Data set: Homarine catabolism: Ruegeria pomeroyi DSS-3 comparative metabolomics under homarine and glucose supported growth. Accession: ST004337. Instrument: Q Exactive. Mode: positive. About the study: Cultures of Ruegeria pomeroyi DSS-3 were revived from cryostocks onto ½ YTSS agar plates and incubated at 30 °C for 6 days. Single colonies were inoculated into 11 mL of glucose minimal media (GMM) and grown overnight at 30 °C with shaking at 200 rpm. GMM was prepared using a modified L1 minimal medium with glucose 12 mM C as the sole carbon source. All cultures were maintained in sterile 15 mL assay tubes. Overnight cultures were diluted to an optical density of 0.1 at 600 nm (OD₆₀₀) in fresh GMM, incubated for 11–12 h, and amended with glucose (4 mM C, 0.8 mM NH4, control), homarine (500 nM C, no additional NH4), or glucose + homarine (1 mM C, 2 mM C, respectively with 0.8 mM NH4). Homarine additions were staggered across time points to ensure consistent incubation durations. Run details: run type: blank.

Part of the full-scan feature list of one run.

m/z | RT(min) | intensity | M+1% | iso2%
299.164 | 1.44 | 8.0e4 | - | -
428.322 | 1.44 | 7.8e4 | - | -
418.260 | 1.44 | 6.9e4 | - | -
376.248 | 1.44 | 6.7e4 | - | -
241.180 | 1.44 | 6.7e4 | - | -
412.255 | 1.44 | 6.0e4 | - | -
472.348 | 1.44 | 5.6e4 | - | -
279.196 | 1.44 | 5.4e4 | - | -
126.066 | 1.44 | 5.0e4 | - | -
91.030 | 1.46 | 1.5e5 | - | -
415.211 | 1.46 | 1.3e5 | - | -
301.180 | 1.46 | 1.2e5 | - | -
281.081 | 1.46 | 1.1e5 | - | -
336.217 | 1.46 | 1.1e5 | - | -
273.185 | 1.46 | 1.0e5 | - | -
300.217 | 1.46 | 9.1e4 | - | -
289.180 | 1.46 | 8.5e4 | - | -
334.201 | 1.46 | 8.0e4 | - | -
227.200 | 1.46 | 6.6e4 | - | -
313.179 | 1.46 | 6.5e4 | - | -
303.159 | 1.46 | 6.4e4 | - | -
277.180 | 1.46 | 5.7e4 | - | -
496.293 | 1.46 | 5.7e4 | - | -
303.195 | 1.47 | 1.3e5 | - | -
628.281 | 1.47 | 1.2e5 | - | -
287.164 | 1.47 | 9.8e4 | - | -
366.228 | 1.47 | 9.2e4 | - | -
255.159 | 1.47 | 8.9e4 | - | -
370.280 | 1.47 | 8.7e4 | - | -
315.196 | 1.47 | 8.7e4 | - | -
340.259 | 1.47 | 8.5e4 | - | -
434.221 | 1.47 | 7.8e4 | - | -
398.239 | 1.47 | 7.4e4 | - | -
112.051 | 1.47 | 7.2e4 | - | -
360.253 | 1.47 | 7.0e4 | - | -
375.165 | 1.47 | 7.0e4 | - | -
249.185 | 1.47 | 6.4e4 | - | -
500.345 | 1.47 | 6.2e4 | - | -
275.128 | 1.47 | 5.3e4 | - | -
426.233 | 1.49 | 1.0e5 | - | -
308.134 | 1.49 | 1.0e5 | - | -
271.169 | 1.49 | 9.2e4 | - | -
376.213 | 1.49 | 8.3e4 | - | -
444.316 | 1.49 | 6.5e4 | - | -
315.159 | 1.49 | 6.5e4 | - | -
472.312 | 1.49 | 6.3e4 | - | -
221.154 | 1.49 | 6.1e4 | - | -
253.180 | 1.49 | 5.9e4 | - | -
360.218 | 1.49 | 5.7e4 | - | -
351.237 | 1.49 | 5.1e4 | - | -
326.233 | 1.49 | 4.6e4 | - | -
307.211 | 1.50 | 1.6e5 | - | -
265.104 | 1.50 | 1.4e5 | - | -
237.148 | 1.50 | 9.4e4 | - | -
332.186 | 1.50 | 9.2e4 | - | -
257.153 | 1.50 | 8.1e4 | - | -
190.050 | 1.50 | 7.5e4 | - | -
219.138 | 1.50 | 7.4e4 | - | -
159.065 | 1.50 | 7.1e4 | - | -
226.866 | 1.50 | 6.6e4 | - | -
474.327 | 1.50 | 6.3e4 | - | -
239.164 | 1.50 | 6.2e4 | - | -
237.185 | 1.50 | 6.1e4 | - | -
414.306 | 1.50 | 5.9e4 | - | -
326.243 | 1.50 | 5.8e4 | - | -
275.201 | 1.50 | 5.7e4 | - | -
183.078 | 1.50 | 5.5e4 | - | -
297.076 | 1.50 | 5.3e4 | - | -
422.202 | 1.50 | 5.0e4 | - | -
290.269 | 1.50 | 4.7e4 | - | -
410.203 | 1.52 | 1.6e5 | - | -
512.270 | 1.52 | 1.5e5 | - | -
211.169 | 1.52 | 8.4e4 | - | -
504.337 | 1.52 | 8.4e4 | - | -
348.216 | 1.52 | 8.4e4 | - | -
269.154 | 1.52 | 7.7e4 | - | -
532.260 | 1.52 | 7.4e4 | - | -
273.149 | 1.52 | 7.1e4 | - | -
291.195 | 1.52 | 6.9e4 | - | -
471.263 | 1.52 | 6.9e4 | - | -
106.053 | 1.52 | 6.9e4 | - | -
272.222 | 1.52 | 6.6e4 | - | -
356.192 | 1.52 | 6.5e4 | - | -
233.175 | 1.52 | 6.3e4 | - | -
322.238 | 1.52 | 6.3e4 | - | -
251.164 | 1.52 | 6.0e4 | - | -
442.301 | 1.52 | 5.7e4 | - | -
292.191 | 1.52 | 5.7e4 | - | -
518.354 | 1.52 | 5.4e4 | - | -
376.197 | 1.52 | 5.3e4 | - | -
422.239 | 1.52 | 4.4e4 | - | -
213.185 | 1.52 | 4.0e4 | - | -
223.097 | 1.53 | 1.4e5 | - | -
265.191 | 1.53 | 1.0e5 | - | -
228.150 | 1.53 | 9.8e4 | - | -
346.201 | 1.53 | 9.4e4 | - | -
285.148 | 1.53 | 9.4e4 | - | -
354.213 | 1.53 | 8.5e4 | - | -
185.154 | 1.53 | 8.3e4 | - | -
334.186 | 1.53 | 8.1e4 | - | -
406.207 | 1.53 | 7.7e4 | - | -
428.286 | 1.53 | 7.3e4 | - | -
327.257 | 1.53 | 6.8e4 | - | -
482.224 | 1.53 | 6.4e4 | - | -
368.228 | 1.53 | 5.6e4 | - | -
310.201 | 1.53 | 5.3e4 | - | -
360.181 | 1.53 | 5.1e4 | - | -
340.212 | 1.53 | 5.1e4 | - | -
310.222 | 1.55 | 1.6e5 | - | -
284.186 | 1.55 | 1.3e5 | - | -
100.048 | 1.55 | 1.2e5 | - | -
378.212 | 1.55 | 1.0e5 | - | -
213.148 | 1.55 | 9.6e4 | - | -
111.081 | 1.55 | 8.4e4 | - | -
336.202 | 1.55 | 8.1e4 | - | -
91.055 | 1.55 | 8.1e4 | - | -
386.275 | 1.55 | 7.1e4 | - | -
275.164 | 1.55 | 7.1e4 | - | -
205.122 | 1.55 | 6.8e4 | - | -
124.087 | 1.55 | 6.6e4 | - | -
235.169 | 1.55 | 6.2e4 | - | -
246.170 | 1.55 | 6.2e4 | - | -
199.169 | 1.55 | 5.4e4 | - | -
269.175 | 1.55 | 4.5e4 | - | -
235.154 | 1.56 | 1.1e5 | - | -
209.154 | 1.56 | 1.1e5 | - | -
380.191 | 1.56 | 9.6e4 | - | -
294.155 | 1.56 | 8.9e4 | - | -
313.143 | 1.56 | 8.4e4 | - | -
212.143 | 1.56 | 8.4e4 | - | -
242.175 | 1.56 | 8.3e4 | - | -
430.301 | 1.56 | 8.2e4 | - | -
354.228 | 1.56 | 7.5e4 | - | -
258.170 | 1.56 | 6.8e4 | - | -
468.244 | 1.56 | 6.8e4 | - | -
223.169 | 1.56 | 6.6e4 | - | -
414.269 | 1.56 | 6.5e4 | - | -
343.115 | 1.56 | 6.5e4 | - | -
400.255 | 1.56 | 6.2e4 | - | -
488.307 | 1.56 | 5.2e4 | - | -
231.122 | 1.56 | 4.9e4 | - | -
137.096 | 1.56 | 4.9e4 | - | -
267.195 | 1.56 | 4.5e4 | - | -
249.170 | 1.58 | 1.6e5 | - | -
72.081 | 1.58 | 1.6e5 | - | -
167.107 | 1.58 | 1.6e5 | - | -
123.081 | 1.58 | 1.2e5 | - | -
304.175 | 1.58 | 1.0e5 | - | -
202.144 | 1.58 | 9.6e4 | - | -
95.086 | 1.58 | 9.1e4 | - | -
258.206 | 1.58 | 7.8e4 | - | -
191.164 | 1.58 | 7.5e4 | - | -
225.149 | 1.58 | 7.3e4 | - | -
192.138 | 1.58 | 6.8e4 | - | -
264.171 | 1.58 | 6.5e4 | - | -
366.213 | 1.58 | 6.2e4 | - | -
105.070 | 1.58 | 5.9e4 | - | -
252.181 | 1.58 | 5.8e4 | - | -
149.096 | 1.58 | 5.8e4 | - | -
216.159 | 1.58 | 5.5e4 | - | -
333.206 | 1.58 | 5.1e4 | - | -
244.154 | 1.58 | 4.0e4 | - | -
175.148 | 1.58 | 3.9e4 | - | -
221.138 | 1.58 | 3.7e4 | - | -
346.222 | 1.59 | 1.3e5 | - | -
289.201 | 1.59 | 1.3e5 | - | -
115.076 | 1.59 | 1.3e5 | - | -
382.207 | 1.59 | 1.3e5 | - | -
308.170 | 1.59 | 1.2e5 | - | -
312.165 | 1.59 | 1.2e5 | - | -
181.122 | 1.59 | 1.2e5 | - | -
266.196 | 1.59 | 1.1e5 | - | -
121.101 | 1.59 | 1.0e5 | - | -
224.186 | 1.59 | 9.4e4 | - | -
286.249 | 1.59 | 8.7e4 | - | -
107.086 | 1.59 | 8.2e4 | - | -
185.117 | 1.59 | 8.1e4 | - | -
188.128 | 1.59 | 8.0e4 | - | -
264.180 | 1.59 | 7.8e4 | - | -
241.107 | 1.59 | 7.7e4 | - | -
153.091 | 1.59 | 7.4e4 | - | -
197.154 | 1.59 | 7.4e4 | - | -
193.159 | 1.59 | 7.0e4 | - | -
356.264 | 1.59 | 6.6e4 | - | -
227.164 | 1.59 | 6.6e4 | - | -
171.138 | 1.59 | 6.4e4 | - | -
231.159 | 1.59 | 6.4e4 | - | -
286.201 | 1.59 | 5.6e4 | - | -
199.133 | 1.59 | 5.4e4 | - | -
279.159 | 1.59 | 5.0e4 | - | -
494.260 | 1.59 | 5.0e4 | - | -
183.138 | 1.59 | 5.0e4 | - | -
256.191 | 1.59 | 4.9e4 | - | -
95.019 | 1.59 | 4.5e4 | - | -
136.022 | 1.59 | 4.2e4 | - | -
305.159 | 1.61 | 1.6e5 | - | -
101.060 | 1.61 | 1.5e5 | - | -
259.118 | 1.61 | 9.5e4 | - | -
310.186 | 1.61 | 9.4e4 | - | -
274.165 | 1.61 | 9.0e4 | - | -
